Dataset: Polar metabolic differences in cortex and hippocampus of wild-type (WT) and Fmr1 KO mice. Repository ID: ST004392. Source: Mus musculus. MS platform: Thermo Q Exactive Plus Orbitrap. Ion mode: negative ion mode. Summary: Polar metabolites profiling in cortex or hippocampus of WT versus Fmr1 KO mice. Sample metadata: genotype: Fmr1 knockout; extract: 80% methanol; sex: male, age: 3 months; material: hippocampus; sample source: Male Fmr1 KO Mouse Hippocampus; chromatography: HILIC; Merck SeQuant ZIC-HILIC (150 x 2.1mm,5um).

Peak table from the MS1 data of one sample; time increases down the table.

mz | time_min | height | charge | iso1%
140.046 | 12.72 | 3.2e4 | - | -
201.113 | 12.72 | 3.2e4 | - | -
135.030 | 12.72 | 3.2e4 | - | -
134.071 | 12.72 | 3.2e4 | - | -
146.101 | 12.75 | 1.5e5 | - | -
90.970 | 12.75 | 1.4e5 | - | -
121.028 | 12.77 | 2.7e5 | - | -
209.009 | 12.77 | 1.2e5 | - | -
243.081 | 12.77 | 4.4e4 | - | -
199.133 | 12.77 | 3.6e4 | - | -
313.186 | 12.80 | 2.1e5 | 1 | 15
143.107 | 12.82 | 2.6e5 | - | -
175.024 | 12.89 | 1.7e5 | - | -
202.073 | 12.89 | 9.7e4 | - | -
201.077 | 12.89 | 7.6e4 | - | -
214.073 | 12.89 | 6.4e4 | - | -
228.089 | 12.89 | 4.1e4 | - | -
243.100 | 12.89 | 3.6e4 | - | -
196.928 | 12.92 | 3.4e4 | - | -
94.992 | 12.94 | 1.1e5 | - | -
210.931 | 12.94 | 3.4e4 | - | -
88.039 | 12.97 | 3.0e5 | - | -
112.050 | 12.97 | 2.7e5 | - | -
130.086 | 12.97 | 1.6e5 | - | -
149.046 | 12.97 | 8.0e4 | - | -
210.078 | 12.97 | 6.3e4 | - | -
161.082 | 12.97 | 4.7e4 | - | -
156.056 | 12.97 | 4.6e4 | - | -
174.078 | 12.97 | 4.4e4 | - | -
120.019 | 12.97 | 3.9e4 | - | -
152.046 | 12.97 | 3.8e4 | - | -
121.028 | 12.99 | 2.7e5 | - | -
143.107 | 12.99 | 2.4e5 | - | -
129.091 | 12.99 | 2.1e5 | 1 | 10
166.053 | 13.02 | 2.9e5 | - | -
131.035 | 13.02 | 2.4e5 | - | -
118.040 | 13.02 | 1.8e5 | - | -
157.051 | 13.02 | 1.7e5 | - | -
171.067 | 13.02 | 1.5e5 | - | -
175.062 | 13.02 | 1.2e5 | - | -
147.067 | 13.02 | 1.1e5 | - | -
93.008 | 13.02 | 7.9e4 | - | -
144.056 | 13.02 | 7.5e4 | - | -
146.071 | 13.02 | 7.4e4 | - | -
198.078 | 13.02 | 6.9e4 | - | -
116.024 | 13.02 | 6.0e4 | - | -
174.066 | 13.02 | 5.9e4 | - | -
183.067 | 13.02 | 4.6e4 | - | -
225.089 | 13.02 | 4.3e4 | - | -
213.089 | 13.02 | 4.2e4 | - | -
132.867 | 13.02 | 3.9e4 | - | -
153.066 | 13.02 | 3.6e4 | - | -
212.094 | 13.02 | 3.6e4 | - | -
164.082 | 13.02 | 3.3e4 | - | -
120.056 | 13.04 | 1.8e5 | - | -
130.040 | 13.04 | 1.6e5 | - | -
133.051 | 13.04 | 1.4e5 | - | -
105.045 | 13.04 | 1.4e5 | - | -
94.992 | 13.04 | 1.2e5 | - | -
187.062 | 13.04 | 8.9e4 | - | -
107.043 | 13.04 | 8.8e4 | - | -
160.051 | 13.04 | 8.8e4 | - | -
133.040 | 13.04 | 7.4e4 | - | -
177.077 | 13.04 | 7.1e4 | - | -
173.046 | 13.04 | 6.6e4 | - | -
216.089 | 13.04 | 6.5e4 | - | -
190.073 | 13.04 | 5.7e4 | - | -
135.055 | 13.04 | 4.7e4 | - | -
89.013 | 13.04 | 4.2e4 | - | -
200.057 | 13.04 | 4.2e4 | - | -
142.040 | 13.04 | 3.8e4 | - | -
158.035 | 13.04 | 3.8e4 | - | -
200.094 | 13.04 | 3.8e4 | - | -
255.100 | 13.04 | 3.4e4 | - | -
96.976 | 13.11 | 9.9e4 | - | -
411.090 | 13.11 | 4.0e4 | - | -
129.091 | 13.19 | 2.0e5 | - | -
143.107 | 13.23 | 2.7e5 | - | -
178.059 | 13.23 | 1.9e5 | - | -
369.198 | 13.23 | 1.5e5 | 1 | 12
235.079 | 13.23 | 1.1e5 | - | -
293.063 | 13.23 | 9.1e4 | - | -
301.051 | 13.23 | 5.7e4 | - | -
229.062 | 13.23 | 4.4e4 | - | -
391.180 | 13.23 | 3.9e4 | - | -
195.086 | 13.26 | 2.8e5 | - | -
156.077 | 13.26 | 9.9e4 | - | -
154.061 | 13.26 | 7.2e4 | - | -
234.921 | 13.26 | 3.3e4 | - | -
121.028 | 13.28 | 3.0e5 | - | -
232.924 | 13.28 | 2.9e5 | - | -
145.051 | 13.28 | 2.7e5 | - | -
83.024 | 13.28 | 2.3e5 | - | -
131.035 | 13.28 | 2.1e5 | - | -
163.062 | 13.28 | 1.7e5 | - | -
189.077 | 13.28 | 9.3e4 | - | -
124.050 | 13.28 | 8.5e4 | - | -
216.089 | 13.28 | 5.1e4 | - | -
145.061 | 13.28 | 4.4e4 | - | -
258.157 | 13.28 | 4.4e4 | - | -
99.019 | 13.28 | 4.4e4 | - | -
156.056 | 13.28 | 3.2e4 | - | -
148.051 | 13.31 | 2.6e5 | - | -
162.066 | 13.31 | 1.2e5 | - | -
146.035 | 13.31 | 8.1e4 | - | -
253.077 | 13.31 | 6.2e4 | 1 | 28
164.046 | 13.31 | 5.9e4 | - | -
214.073 | 13.31 | 5.5e4 | - | -
158.046 | 13.31 | 5.2e4 | - | -
174.101 | 13.31 | 4.7e4 | - | -
151.050 | 13.31 | 4.3e4 | - | -
123.019 | 13.31 | 4.2e4 | - | -
200.057 | 13.31 | 3.9e4 | - | -
212.094 | 13.31 | 3.2e4 | - | -
233.924 | 13.31 | 4.7e4 | - | -
213.084 | 13.33 | 5.7e4 | - | -
315.045 | 13.33 | 4.4e4 | - | -
149.060 | 13.33 | 3.2e4 | - | -
145.051 | 13.35 | 1.8e5 | - | -
131.035 | 13.35 | 1.1e5 | - | -
78.958 | 13.40 | 3.0e5 | - | -
109.039 | 13.45 | 3.0e5 | - | -
112.050 | 13.50 | 2.9e5 | - | -
90.970 | 13.50 | 2.0e5 | - | -
130.086 | 13.50 | 1.5e5 | - | -
173.117 | 13.50 | 3.2e4 | - | -
116.927 | 13.52 | 1.6e5 | - | -
131.035 | 13.52 | 1.2e5 | - | -
91.029 | 13.52 | 9.8e4 | - | -
119.024 | 13.52 | 3.9e4 | - | -
116.024 | 13.52 | 3.8e4 | - | -
201.077 | 13.52 | 3.4e4 | - | -
195.905 | 13.55 | 4.0e4 | - | -
313.931 | 13.60 | 5.6e4 | - | -
96.968 | 13.62 | 3.1e5 | - | -
235.953 | 13.62 | 4.4e4 | - | -
196.928 | 13.62 | 3.5e4 | - | -
286.912 | 13.65 | 3.9e4 | - | -
129.091 | 13.67 | 2.1e5 | - | -
143.107 | 13.70 | 2.7e5 | - | -
208.934 | 13.72 | 9.3e4 | - | -
187.119 | 13.72 | 4.0e4 | - | -
198.923 | 13.72 | 3.7e4 | - | -
224.915 | 13.74 | 5.0e4 | - | -
133.991 | 13.74 | 4.1e4 | - | -
134.046 | 13.77 | 9.0e4 | - | -
109.039 | 13.79 | 2.8e5 | - | -
145.051 | 13.79 | 2.2e5 | - | -
148.051 | 13.79 | 1.8e5 | - | -
120.056 | 13.79 | 1.6e5 | - | -
131.035 | 13.79 | 1.6e5 | - | -
157.051 | 13.79 | 1.3e5 | - | -
118.040 | 13.79 | 1.3e5 | - | -
130.040 | 13.79 | 1.3e5 | - | -
171.067 | 13.79 | 1.3e5 | - | -
133.051 | 13.79 | 1.3e5 | - | -
105.045 | 13.79 | 1.2e5 | - | -
147.067 | 13.79 | 1.0e5 | - | -
186.078 | 13.79 | 9.1e4 | - | -
189.077 | 13.79 | 8.2e4 | - | -
187.062 | 13.79 | 8.0e4 | - | -
160.051 | 13.79 | 8.0e4 | - | -
119.024 | 13.79 | 7.8e4 | - | -
144.056 | 13.79 | 6.5e4 | - | -
146.035 | 13.79 | 6.4e4 | - | -
172.062 | 13.79 | 6.2e4 | - | -
173.046 | 13.79 | 5.9e4 | - | -
133.040 | 13.79 | 5.6e4 | - | -
93.008 | 13.79 | 5.6e4 | - | -
201.078 | 13.79 | 5.3e4 | - | -
198.078 | 13.79 | 5.2e4 | - | -
174.066 | 13.79 | 5.1e4 | - | -
216.089 | 13.79 | 5.0e4 | - | -
116.024 | 13.79 | 4.8e4 | - | -
158.046 | 13.79 | 4.7e4 | - | -
190.073 | 13.79 | 4.7e4 | - | -
214.073 | 13.79 | 4.3e4 | - | -
164.046 | 13.79 | 4.2e4 | - | -
123.019 | 13.79 | 3.7e4 | - | -
108.055 | 13.79 | 3.5e4 | - | -
139.050 | 13.79 | 3.3e4 | - | -
148.952 | 13.82 | 4.1e4 | - | -
192.919 | 13.82 | 3.8e4 | - | -
112.936 | 13.87 | 1.3e5 | - | -
162.960 | 13.91 | 1.2e5 | - | -
96.968 | 13.94 | 2.9e5 | - | -
122.035 | 14.01 | 2.3e5 | - | -
121.051 | 14.01 | 1.8e5 | - | -
118.040 | 14.01 | 1.4e5 | - | -
107.024 | 14.01 | 1.2e5 | - | -
124.050 | 14.01 | 9.2e4 | - | -
198.078 | 14.01 | 5.3e4 | - | -
99.019 | 14.01 | 5.2e4 | - | -
123.019 | 14.01 | 5.1e4 | - | -
135.055 | 14.01 | 5.1e4 | - | -
138.066 | 14.01 | 5.0e4 | - | -
310.902 | 14.01 | 4.2e4 | - | -
214.073 | 14.01 | 4.0e4 | - | -
183.067 | 14.01 | 3.5e4 | - | -
135.030 | 14.01 | 3.2e4 | - | -
